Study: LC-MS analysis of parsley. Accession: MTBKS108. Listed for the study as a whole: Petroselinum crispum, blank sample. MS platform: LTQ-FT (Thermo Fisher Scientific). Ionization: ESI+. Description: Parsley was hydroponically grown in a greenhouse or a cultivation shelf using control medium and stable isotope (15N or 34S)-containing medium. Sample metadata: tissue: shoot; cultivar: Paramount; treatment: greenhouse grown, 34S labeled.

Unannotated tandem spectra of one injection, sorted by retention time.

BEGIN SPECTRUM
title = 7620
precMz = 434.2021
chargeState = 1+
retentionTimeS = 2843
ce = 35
Product m/z | relative abundance
---: | ---:
271.033 | 71
272.210 | 100
277.077 | 3
290.142 | 3
326.196 | 6
332.042 | 6
371.286 | 2
375.365 | 8
384.246 | 3
385.230 | 4
388.126 | 4
390.217 | 2
391.309 | 3
398.416 | 5
404.902 | 4
406.346 | 4
407.501 | 6
415.329 | 4
416.251 | 17
417.300 | 8
419.231 | 3
420.151 | 5
END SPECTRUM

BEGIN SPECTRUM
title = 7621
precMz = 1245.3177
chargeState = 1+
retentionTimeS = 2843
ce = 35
Product m/z | relative abundance
---: | ---:
407.390 | 87
612.965 | 100
655.128 | 88
767.829 | 36
853.491 | 92
916.270 | 44
END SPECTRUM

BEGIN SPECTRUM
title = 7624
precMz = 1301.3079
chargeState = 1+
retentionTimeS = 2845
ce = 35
Product m/z | relative abundance
---: | ---:
500.324 | 31
519.466 | 33
651.364 | 19
759.200 | 35
854.170 | 52
946.113 | 33
976.847 | 28
977.827 | 75
1044.891 | 47
1087.194 | 21
1168.863 | 14
1284.806 | 100
END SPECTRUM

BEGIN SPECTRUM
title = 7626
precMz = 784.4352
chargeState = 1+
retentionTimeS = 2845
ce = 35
Product m/z | relative abundance
---: | ---:
234.980 | 11
246.959 | 3
249.004 | 7
271.049 | 18
272.116 | 14
277.104 | 3
278.950 | 10
293.009 | 8
321.167 | 5
323.001 | 10
335.062 | 6
336.900 | 7
351.030 | 3
367.036 | 7
378.931 | 3
380.809 | 6
410.936 | 4
422.971 | 3
424.943 | 3
455.018 | 3
466.733 | 2
469.000 | 4
497.192 | 2
512.983 | 2
519.045 | 15
520.098 | 39
598.823 | 5
600.832 | 2
643.084 | 5
651.198 | 7
652.092 | 28
688.868 | 6
702.662 | 2
703.265 | 4
730.847 | 100
766.249 | 12
END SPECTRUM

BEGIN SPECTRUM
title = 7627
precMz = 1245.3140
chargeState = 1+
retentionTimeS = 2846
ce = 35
Product m/z | relative abundance
---: | ---:
775.353 | 60
889.787 | 48
974.943 | 78
1121.370 | 100
1201.746 | 83
END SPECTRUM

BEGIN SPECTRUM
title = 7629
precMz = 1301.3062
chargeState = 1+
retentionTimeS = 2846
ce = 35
Product m/z | relative abundance
---: | ---:
487.118 | 30
961.380 | 67
1034.864 | 87
1038.876 | 100
1048.223 | 26
1120.491 | 84
1193.571 | 32
1257.000 | 77
1272.405 | 70
END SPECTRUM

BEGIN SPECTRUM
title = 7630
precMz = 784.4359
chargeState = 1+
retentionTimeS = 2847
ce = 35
Product m/z | relative abundance
---: | ---:
235.045 | 15
247.023 | 4
248.975 | 9
271.051 | 15
272.163 | 11
277.054 | 4
278.955 | 14
290.838 | 3
293.071 | 10
321.008 | 3
323.065 | 12
335.060 | 5
337.033 | 9
367.107 | 12
378.907 | 5
381.141 | 7
410.947 | 6
422.812 | 6
425.109 | 6
455.143 | 4
466.857 | 4
468.953 | 4
511.041 | 3
519.089 | 15
520.111 | 36
555.120 | 4
599.114 | 4
643.001 | 8
651.105 | 4
652.176 | 34
686.930 | 5
688.828 | 8
702.990 | 6
730.274 | 13
730.970 | 100
766.322 | 14
END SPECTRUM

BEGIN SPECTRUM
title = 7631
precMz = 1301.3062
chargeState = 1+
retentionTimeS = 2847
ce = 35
Product m/z | relative abundance
---: | ---:
1124.150 | 70
1225.273 | 30
1257.454 | 100
1269.364 | 21
1283.699 | 24
END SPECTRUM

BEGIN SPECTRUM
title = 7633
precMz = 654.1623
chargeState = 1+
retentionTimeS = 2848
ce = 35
Product m/z | relative abundance
---: | ---:
264.144 | 1
271.049 | 80
272.150 | 100
273.147 | 58
274.128 | 39
315.049 | 1
415.901 | 1
433.295 | 5
434.210 | 21
435.169 | 24
436.227 | 33
489.032 | 1
490.248 | 2
491.135 | 4
492.318 | 8
567.984 | 2
626.141 | 1
636.199 | 2
END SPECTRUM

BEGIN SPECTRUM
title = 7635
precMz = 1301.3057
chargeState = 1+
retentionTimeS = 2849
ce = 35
Product m/z | relative abundance
---: | ---:
903.547 | 100
1065.451 | 15
1136.573 | 12
1154.573 | 14
1172.044 | 8
1221.094 | 38
1257.551 | 10
END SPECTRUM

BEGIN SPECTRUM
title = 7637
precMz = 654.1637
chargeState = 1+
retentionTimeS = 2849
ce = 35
Product m/z | relative abundance
---: | ---:
264.217 | 2
271.057 | 89
272.086 | 100
273.121 | 71
274.130 | 41
370.012 | 1
433.111 | 7
434.047 | 28
435.045 | 24
436.132 | 37
489.103 | 1
490.139 | 3
491.415 | 5
492.223 | 8
522.021 | 2
635.993 | 2
END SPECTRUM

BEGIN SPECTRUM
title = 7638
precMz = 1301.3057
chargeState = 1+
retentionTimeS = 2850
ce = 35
Product m/z | relative abundance
---: | ---:
459.433 | 70
867.430 | 77
903.074 | 70
1028.290 | 44
1037.522 | 100
1139.456 | 36
1266.388 | 84
END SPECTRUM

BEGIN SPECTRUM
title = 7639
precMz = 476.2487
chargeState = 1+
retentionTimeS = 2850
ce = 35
Product m/z | relative abundance
---: | ---:
146.954 | 4
175.122 | 58
193.038 | 27
210.897 | 3
223.082 | 6
227.259 | 4
228.225 | 12
235.109 | 12
248.945 | 2
260.235 | 2
272.281 | 2
276.106 | 2
276.893 | 1
286.137 | 1
297.340 | 2
307.886 | 2
311.181 | 2
314.043 | 3
322.831 | 6
343.304 | 2
353.000 | 4
355.337 | 2
357.359 | 2
372.319 | 2
389.166 | 3
395.031 | 3
398.782 | 3
422.714 | 2
431.409 | 2
440.391 | 5
441.040 | 100
456.431 | 2
458.270 | 24
459.282 | 17
460.996 | 3
466.708 | 2
END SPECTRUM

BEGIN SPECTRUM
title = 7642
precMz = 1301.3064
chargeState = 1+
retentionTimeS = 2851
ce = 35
Product m/z | relative abundance
---: | ---:
653.300 | 100
909.080 | 43
977.404 | 82
1008.611 | 35
1136.017 | 59
1140.687 | 81
1228.029 | 77
END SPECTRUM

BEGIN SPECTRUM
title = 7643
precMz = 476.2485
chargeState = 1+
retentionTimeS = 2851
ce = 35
Product m/z | relative abundance
---: | ---:
147.076 | 5
149.965 | 2
175.182 | 82
191.217 | 3
193.079 | 65
211.225 | 3
211.998 | 2
227.071 | 6
228.159 | 14
233.060 | 2
234.958 | 11
267.131 | 2
270.082 | 3
271.214 | 2
277.264 | 2
279.117 | 6
312.090 | 3
322.946 | 3
334.199 | 2
343.990 | 3
365.285 | 2
366.792 | 3
395.238 | 2
398.969 | 5
405.759 | 2
412.185 | 3
423.007 | 5
430.023 | 3
432.317 | 4
441.173 | 100
446.100 | 2
447.970 | 2
457.350 | 2
458.483 | 21
459.383 | 29
467.527 | 2
END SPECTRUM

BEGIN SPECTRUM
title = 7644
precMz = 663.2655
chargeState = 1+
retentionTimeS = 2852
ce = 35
Product m/z | relative abundance
---: | ---:
210.921 | 9
290.094 | 14
376.899 | 9
418.168 | 11
480.407 | 12
483.138 | 8
487.763 | 42
500.509 | 14
509.196 | 9
530.177 | 25
567.222 | 9
571.464 | 18
591.306 | 15
601.583 | 35
608.575 | 9
613.153 | 8
614.750 | 5
615.386 | 31
627.432 | 11
631.253 | 18
635.090 | 6
645.114 | 100
645.765 | 36
651.104 | 6
END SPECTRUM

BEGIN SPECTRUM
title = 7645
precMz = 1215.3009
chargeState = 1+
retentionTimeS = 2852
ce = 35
Product m/z | relative abundance
---: | ---:
624.678 | 62
714.396 | 35
747.982 | 75
863.554 | 62
876.439 | 48
907.917 | 54
924.385 | 42
1053.804 | 100
1060.148 | 31
1068.471 | 32
1118.458 | 58
END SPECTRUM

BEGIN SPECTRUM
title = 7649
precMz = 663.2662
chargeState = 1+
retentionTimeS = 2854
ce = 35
Product m/z | relative abundance
---: | ---:
275.344 | 7
317.886 | 8
405.211 | 10
440.338 | 4
454.107 | 5
461.464 | 22
480.419 | 14
486.758 | 6
487.527 | 15
496.664 | 8
501.100 | 13
502.104 | 9
511.091 | 8
518.285 | 19
519.216 | 12
530.769 | 12
539.506 | 5
555.417 | 17
566.620 | 12
582.548 | 4
586.331 | 21
596.739 | 9
601.393 | 5
613.235 | 25
615.339 | 13
617.512 | 11
619.160 | 18
627.082 | 16
631.318 | 33
633.283 | 7
635.006 | 5
645.093 | 100
647.001 | 16
END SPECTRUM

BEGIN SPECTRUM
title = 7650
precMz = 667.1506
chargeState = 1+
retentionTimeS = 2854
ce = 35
Product m/z | relative abundance
---: | ---:
265.058 | 2
271.164 | 50
287.043 | 53
353.129 | 1
397.141 | 1
401.326 | 1
412.664 | 1
433.172 | 1
449.163 | 3
473.062 | 1
490.852 | 1
517.160 | 6
519.242 | 26
535.021 | 52
537.466 | 1
561.268 | 1
563.155 | 2
581.157 | 3
605.378 | 2
649.072 | 100
649.892 | 3
650.529 | 2
END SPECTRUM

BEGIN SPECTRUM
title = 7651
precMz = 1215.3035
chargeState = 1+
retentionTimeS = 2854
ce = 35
Product m/z | relative abundance
---: | ---:
484.212 | 30
715.527 | 32
1078.437 | 30
1171.788 | 37
1192.550 | 100
END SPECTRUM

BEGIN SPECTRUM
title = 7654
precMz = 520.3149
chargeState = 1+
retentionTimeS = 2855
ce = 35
Product m/z | relative abundance
---: | ---:
146.935 | 3
178.960 | 1
191.054 | 10
234.988 | 13
267.088 | 1
271.011 | 1
272.203 | 3
279.070 | 7
311.020 | 1
321.205 | 2
323.040 | 7
365.011 | 1
367.005 | 6
399.296 | 1
443.088 | 3
484.515 | 19
485.160 | 100
502.169 | 2
END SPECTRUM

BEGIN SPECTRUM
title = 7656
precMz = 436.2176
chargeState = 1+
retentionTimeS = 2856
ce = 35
Product m/z | relative abundance
---: | ---:
144.854 | 12
168.930 | 4
177.087 | 8
195.070 | 8
220.936 | 9
226.164 | 10
230.870 | 4
271.121 | 5
273.158 | 35
274.065 | 22
277.203 | 14
290.129 | 7
297.261 | 17
299.343 | 6
300.245 | 6
303.013 | 8
309.819 | 12
319.321 | 7
331.270 | 3
335.349 | 12
349.065 | 10
365.211 | 4
372.454 | 7
374.330 | 18
380.893 | 6
392.270 | 13
394.102 | 11
400.046 | 12
403.913 | 3
409.329 | 4
417.128 | 7
418.362 | 100
419.205 | 9
421.239 | 28
END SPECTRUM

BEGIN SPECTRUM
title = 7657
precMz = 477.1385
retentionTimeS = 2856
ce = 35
Product m/z | relative abundance
---: | ---:
146.942 | 4
151.101 | 3
152.189 | 3
158.874 | 3
172.996 | 3
176.055 | 8
190.993 | 5
229.120 | 90
235.176 | 9
235.999 | 6
241.178 | 47
253.041 | 100
265.148 | 13
271.137 | 70
277.222 | 3
283.099 | 11
291.306 | 4
293.151 | 3
295.193 | 30
300.989 | 10
301.977 | 3
313.137 | 7
315.065 | 6
319.076 | 18
324.083 | 5
337.188 | 31
347.194 | 3
367.153 | 6
391.202 | 3
417.309 | 3
423.080 | 21
433.363 | 12
440.965 | 61
442.076 | 26
459.133 | 94
460.225 | 11
END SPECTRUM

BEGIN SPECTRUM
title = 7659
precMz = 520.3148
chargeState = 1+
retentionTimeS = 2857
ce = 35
Product m/z | relative abundance
---: | ---:
147.036 | 1
179.028 | 2
191.044 | 10
233.076 | 1
235.056 | 10
271.096 | 3
272.119 | 4
278.953 | 6
311.042 | 2
321.106 | 2
322.322 | 1
323.050 | 5
365.173 | 2
367.104 | 4
442.978 | 3
485.005 | 100
502.104 | 1
END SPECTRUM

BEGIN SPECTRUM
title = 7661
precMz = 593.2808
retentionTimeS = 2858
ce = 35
Product m/z | relative abundance
---: | ---:
191.857 | 6
255.008 | 100
267.065 | 10
268.317 | 5
271.210 | 19
279.176 | 9
309.117 | 9
327.325 | 6
332.835 | 6
368.180 | 11
392.229 | 18
403.231 | 9
404.137 | 10
417.073 | 29
430.270 | 8
440.321 | 5
440.946 | 6
453.043 | 6
455.310 | 6
461.472 | 5
470.109 | 11
489.353 | 8
500.962 | 6
502.448 | 9
511.712 | 10
519.038 | 5
528.578 | 12
529.756 | 17
535.411 | 5
549.782 | 14
557.663 | 7
558.308 | 11
565.703 | 22
575.343 | 65
576.292 | 28
583.807 | 15
END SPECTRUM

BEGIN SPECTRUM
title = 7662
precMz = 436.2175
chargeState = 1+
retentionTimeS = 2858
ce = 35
Product m/z | relative abundance
---: | ---:
186.959 | 6
211.164 | 7
215.079 | 14
217.219 | 22
229.111 | 17
235.239 | 28
237.301 | 9
266.196 | 8
271.058 | 44
272.184 | 48
272.998 | 17
274.125 | 41
277.300 | 73
301.203 | 18
309.228 | 21
313.961 | 5
324.198 | 7
335.171 | 12
348.907 | 10
354.431 | 22
359.152 | 14
361.270 | 13
374.348 | 29
376.712 | 13
389.961 | 35
391.399 | 11
393.320 | 20
394.097 | 29
399.296 | 6
400.306 | 9
408.075 | 13
409.194 | 28
418.327 | 100
419.192 | 5
420.463 | 11
422.098 | 16
END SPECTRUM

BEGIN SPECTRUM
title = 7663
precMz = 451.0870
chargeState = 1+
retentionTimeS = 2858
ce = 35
Product m/z | relative abundance
---: | ---:
159.015 | 1
202.942 | 100
231.117 | 3
288.168 | 1
433.282 | 2
END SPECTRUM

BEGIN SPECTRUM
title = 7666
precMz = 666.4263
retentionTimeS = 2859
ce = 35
Product m/z | relative abundance
---: | ---:
220.920 | 3
234.860 | 1
265.000 | 3
278.903 | 1
309.106 | 5
353.119 | 3
366.959 | 1
397.126 | 3
410.973 | 2
440.995 | 3
543.060 | 1
561.185 | 3
573.217 | 1
605.153 | 2
649.187 | 100
END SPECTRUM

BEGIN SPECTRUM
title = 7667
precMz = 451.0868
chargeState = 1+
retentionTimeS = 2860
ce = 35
Product m/z | relative abundance
---: | ---:
147.036 | 2
175.016 | 1
203.022 | 100
230.991 | 4
288.214 | 2
289.194 | 1
433.135 | 2
END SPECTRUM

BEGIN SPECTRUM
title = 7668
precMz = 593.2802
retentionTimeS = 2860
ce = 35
Product m/z | relative abundance
---: | ---:
230.146 | 11
253.229 | 15
255.236 | 55
271.023 | 39
278.859 | 17
287.159 | 17
299.329 | 16
301.131 | 32
329.150 | 23
330.994 | 12
342.006 | 10
344.270 | 14
348.340 | 19
365.361 | 14
367.301 | 24
367.987 | 16
403.154 | 55
404.177 | 100
406.758 | 12
417.427 | 17
420.651 | 11
422.029 | 12
425.903 | 90
430.303 | 41
440.847 | 18
461.103 | 60
468.477 | 13
518.697 | 43
528.103 | 16
529.693 | 40
539.091 | 28
546.797 | 10
549.365 | 43
575.365 | 74
576.364 | 88
583.891 | 13
END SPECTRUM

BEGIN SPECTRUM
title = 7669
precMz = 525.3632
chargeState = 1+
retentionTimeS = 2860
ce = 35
Product m/z | relative abundance
---: | ---:
213.109 | 4
223.237 | 5
255.272 | 6
273.231 | 7
275.029 | 6
289.068 | 12
291.243 | 5
323.107 | 6
327.134 | 17
331.319 | 6
344.424 | 9
345.101 | 12
346.213 | 9
349.364 | 5
363.097 | 26
364.206 | 9
377.089 | 6
379.390 | 5
389.342 | 99
390.400 | 15
392.841 | 5
401.398 | 4
419.471 | 7
423.110 | 6
436.998 | 9
459.228 | 3
465.370 | 8
468.250 | 6
471.015 | 5
481.171 | 24
482.432 | 6
489.165 | 12
507.257 | 100
508.364 | 17
516.089 | 8
516.754 | 5
END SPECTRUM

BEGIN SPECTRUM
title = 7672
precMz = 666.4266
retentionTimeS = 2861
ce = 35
Product m/z | relative abundance
---: | ---:
221.182 | 2
265.057 | 4
278.953 | 2
308.946 | 3
322.947 | 1
353.072 | 4
366.823 | 2
385.123 | 1
397.114 | 2
410.938 | 1
441.173 | 2
485.167 | 2
517.283 | 1
561.208 | 2
605.290 | 3
649.181 | 100
END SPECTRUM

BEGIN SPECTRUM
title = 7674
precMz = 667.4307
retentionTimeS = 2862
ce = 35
Product m/z | relative abundance
---: | ---:
221.066 | 2
235.035 | 1
265.057 | 2
271.068 | 17
278.896 | 1
287.154 | 9
309.073 | 3
322.998 | 1
353.047 | 2
367.040 | 1
397.130 | 2
441.205 | 2
517.165 | 2
518.523 | 1
519.271 | 6
535.149 | 10
561.175 | 2
605.315 | 3
649.186 | 100
650.315 | 17
END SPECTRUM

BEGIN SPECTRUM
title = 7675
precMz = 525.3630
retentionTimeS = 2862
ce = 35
Product m/z | relative abundance
---: | ---:
213.130 | 3
275.303 | 7
285.142 | 3
289.095 | 3
300.140 | 5
301.246 | 4
307.246 | 3
319.250 | 5
324.923 | 6
326.978 | 15
343.927 | 3
345.112 | 25
346.050 | 8
363.212 | 31
387.175 | 4
389.334 | 70
390.333 | 18
396.389 | 4
402.433 | 6
421.041 | 7
437.267 | 10
439.364 | 8
449.501 | 4
451.166 | 14
452.263 | 3
458.562 | 5
460.822 | 3
463.365 | 4
465.518 | 8
467.322 | 11
475.249 | 3
479.476 | 3
481.284 | 38
488.778 | 44
507.135 | 100
508.322 | 21
END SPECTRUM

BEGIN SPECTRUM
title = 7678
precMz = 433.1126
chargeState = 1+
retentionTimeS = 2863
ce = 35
Product m/z | relative abundance
---: | ---:
271.058 | 100
END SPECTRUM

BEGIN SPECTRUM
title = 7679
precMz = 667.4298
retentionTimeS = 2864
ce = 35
Product m/z | relative abundance
---: | ---:
221.144 | 1
234.974 | 1
265.139 | 3
271.097 | 12
287.063 | 7
309.094 | 3
322.977 | 1
353.149 | 2
366.919 | 1
397.025 | 2
411.007 | 1
441.193 | 2
454.842 | 1
485.179 | 1
517.185 | 2
519.169 | 4
535.215 | 7
561.212 | 2
605.117 | 3
649.218 | 100
650.218 | 14
END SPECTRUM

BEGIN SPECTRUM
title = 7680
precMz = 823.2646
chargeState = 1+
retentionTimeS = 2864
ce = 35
Product m/z | relative abundance
---: | ---:
271.284 | 21
317.084 | 27
319.061 | 17
395.048 | 17
431.879 | 78
432.900 | 16
445.690 | 21
460.925 | 74
479.098 | 29
482.291 | 30
486.136 | 19
499.162 | 36
519.148 | 15
557.332 | 44
569.027 | 19
571.397 | 33
573.950 | 15
577.227 | 19
601.625 | 58
627.437 | 90
647.181 | 63
660.050 | 28
661.341 | 90
718.000 | 25
719.091 | 19
723.643 | 35
724.730 | 16
748.278 | 15
751.618 | 51
769.157 | 56
779.206 | 87
787.430 | 54
791.140 | 39
793.294 | 18
805.333 | 100
813.241 | 30
END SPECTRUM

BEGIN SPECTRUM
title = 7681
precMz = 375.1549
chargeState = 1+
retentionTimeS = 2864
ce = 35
Product m/z | relative abundance
---: | ---:
161.075 | 38
177.000 | 10
190.051 | 10
199.204 | 7
212.941 | 9
214.227 | 17
227.101 | 7
249.310 | 12
250.987 | 7
258.136 | 11
279.095 | 13
297.057 | 14
302.316 | 21
314.987 | 6
317.046 | 37
330.297 | 12
333.175 | 14
339.039 | 7
343.212 | 100
354.097 | 10
354.912 | 38
356.265 | 31
357.300 | 53
368.834 | 10
END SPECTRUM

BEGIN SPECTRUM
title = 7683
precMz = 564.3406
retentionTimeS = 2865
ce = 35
Product m/z | relative abundance
---: | ---:
190.970 | 14
233.181 | 1
234.969 | 17
278.308 | 1
278.941 | 10
321.004 | 1
322.973 | 8
365.146 | 2
367.156 | 6
409.032 | 1
411.126 | 5
442.996 | 1
487.071 | 2
528.939 | 100
545.984 | 1
547.153 | 1
END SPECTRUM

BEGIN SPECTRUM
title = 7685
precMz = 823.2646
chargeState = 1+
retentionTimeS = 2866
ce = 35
Product m/z | relative abundance
---: | ---:
271.057 | 10
317.333 | 7
333.225 | 13
353.124 | 6
377.137 | 7
378.292 | 16
380.087 | 5
394.717 | 6
503.477 | 6
514.435 | 6
529.213 | 10
530.353 | 6
539.502 | 7
541.504 | 14
553.193 | 11
557.318 | 24
582.051 | 5
598.604 | 6
603.395 | 8
629.100 | 9
643.475 | 11
647.522 | 9
660.364 | 16
661.158 | 21
673.064 | 23
676.380 | 9
706.224 | 15
718.301 | 5
731.086 | 11
732.237 | 7
751.384 | 12
761.514 | 19
776.995 | 17
779.343 | 69
791.087 | 23
805.196 | 100
END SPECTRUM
